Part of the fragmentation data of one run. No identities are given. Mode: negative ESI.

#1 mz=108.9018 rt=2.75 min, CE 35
52.8196 = 827
57.8241 = 895
71.1470 = 833
77.0179 = 797
85.7010 = 1000

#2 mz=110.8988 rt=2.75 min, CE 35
57.4201 = 792
60.1967 = 857
62.5913 = 958
63.9759 = 902
72.3781 = 860
78.1692 = 810
82.9709 = 1000
83.3247 = 813
100.1815 = 795
102.3118 = 786

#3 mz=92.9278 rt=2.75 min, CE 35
51.0320 = 642
59.0134 = 1000
64.0064 = 820
65.0141 = 816
70.1042 = 735

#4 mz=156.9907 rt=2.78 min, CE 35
59.0135 = 1000

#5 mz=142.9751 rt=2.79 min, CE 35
59.0135 = 1000

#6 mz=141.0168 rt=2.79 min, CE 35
59.0135 = 1000

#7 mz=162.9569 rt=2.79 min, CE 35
51.9792 = 134
54.0436 = 106
61.9879 = 125
89.0240 = 1000

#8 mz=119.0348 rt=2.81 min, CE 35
59.0135 = 1000

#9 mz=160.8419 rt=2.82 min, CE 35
59.0135 = 110
68.9549 = 86
69.0181 = 86
116.9279 = 101
160.8416 = 1000

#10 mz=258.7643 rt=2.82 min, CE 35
70.0793 = 52
72.9590 = 67
72.9613 = 60
73.9249 = 51
73.9846 = 49
108.9016 = 961
110.8987 = 1000
136.9253 = 55
141.0021 = 70
180.9915 = 55

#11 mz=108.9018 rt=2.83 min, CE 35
65.0224 = 528
70.9571 = 534
78.9169 = 625
108.9014 = 1000

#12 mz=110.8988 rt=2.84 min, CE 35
54.0072 = 911
61.8920 = 803
82.9176 = 823
86.0496 = 807
90.9951 = 1000

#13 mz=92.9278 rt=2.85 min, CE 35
50.9126 = 865
59.0134 = 977
59.0824 = 813
65.0141 = 1000
72.0868 = 812
82.8705 = 914
92.9275 = 972

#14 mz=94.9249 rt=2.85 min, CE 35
53.2523 = 995
70.8601 = 961
72.4153 = 1000
74.7427 = 925
83.4038 = 844
87.2370 = 856
88.3446 = 877

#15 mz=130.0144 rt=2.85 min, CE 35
50.5290 = 741
53.1452 = 681
58.9273 = 871
78.1801 = 705
95.8170 = 762
100.0033 = 1000
104.1970 = 655

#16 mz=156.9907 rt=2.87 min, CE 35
59.0135 = 1000

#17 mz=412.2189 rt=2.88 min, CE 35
78.1006 = 232
92.9273 = 225
108.9014 = 713
110.8986 = 1000
112.8958 = 234
255.0889 = 533
256.0914 = 426
376.1358 = 369

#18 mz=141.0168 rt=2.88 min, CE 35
59.0135 = 1000

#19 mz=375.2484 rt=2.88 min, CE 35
59.0135 = 497
62.9760 = 297
77.9257 = 302
85.8768 = 314
92.9275 = 1000
108.9016 = 630
132.9459 = 311
134.0393 = 344
255.0883 = 530
375.2485 = 463

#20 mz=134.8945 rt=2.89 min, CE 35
58.0644 = 40
82.0439 = 40
92.0249 = 173
99.9255 = 438
134.8942 = 1000

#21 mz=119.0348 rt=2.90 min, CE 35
59.0135 = 1000

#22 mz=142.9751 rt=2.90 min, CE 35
59.0135 = 1000

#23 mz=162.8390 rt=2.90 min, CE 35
61.9879 = 229
89.0239 = 333
116.9788 = 129
145.0508 = 121
154.9208 = 115
162.8384 = 1000

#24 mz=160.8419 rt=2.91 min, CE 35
53.0380 = 99
59.0134 = 152
63.0224 = 95
74.9086 = 91
103.1106 = 86
107.9811 = 97
116.9280 = 164
119.0616 = 95
134.1197 = 99
160.8415 = 1000

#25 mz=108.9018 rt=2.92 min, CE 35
50.5444 = 755
53.0746 = 799
55.5635 = 824
58.8438 = 938
59.6015 = 784
61.2421 = 843
88.4792 = 826
92.5176 = 841
95.7310 = 1000

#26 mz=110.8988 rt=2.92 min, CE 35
54.2272 = 1000
57.6826 = 794
60.7957 = 921
84.6552 = 817
100.7681 = 877
102.6357 = 774
103.0853 = 846

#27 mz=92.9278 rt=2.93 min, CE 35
50.2633 = 811
51.2810 = 860
59.7385 = 880
60.6970 = 807
65.0140 = 1000
65.2430 = 823
68.3676 = 930
76.3262 = 819
85.4639 = 883
90.4848 = 772

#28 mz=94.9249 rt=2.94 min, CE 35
52.7822 = 907
53.2295 = 848
55.7273 = 1000
60.5655 = 924
63.0093 = 952
64.1563 = 909
70.5568 = 916
78.5598 = 920

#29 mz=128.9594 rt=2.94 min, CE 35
52.7507 = 798
53.1433 = 792
58.0935 = 743
59.0135 = 1000
60.2267 = 781
66.6645 = 785
72.5143 = 748
89.6044 = 820
118.1393 = 845
118.3269 = 761

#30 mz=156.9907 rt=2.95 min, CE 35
59.0135 = 1000

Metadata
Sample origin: Vibrio cholerae
Mass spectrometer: Thermo Fusion Orbitrap
Sample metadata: strain: N16961 background; material: bacterial cells; method: hilic neg; sample source: Bacterial origin; factor: mutanat
Project: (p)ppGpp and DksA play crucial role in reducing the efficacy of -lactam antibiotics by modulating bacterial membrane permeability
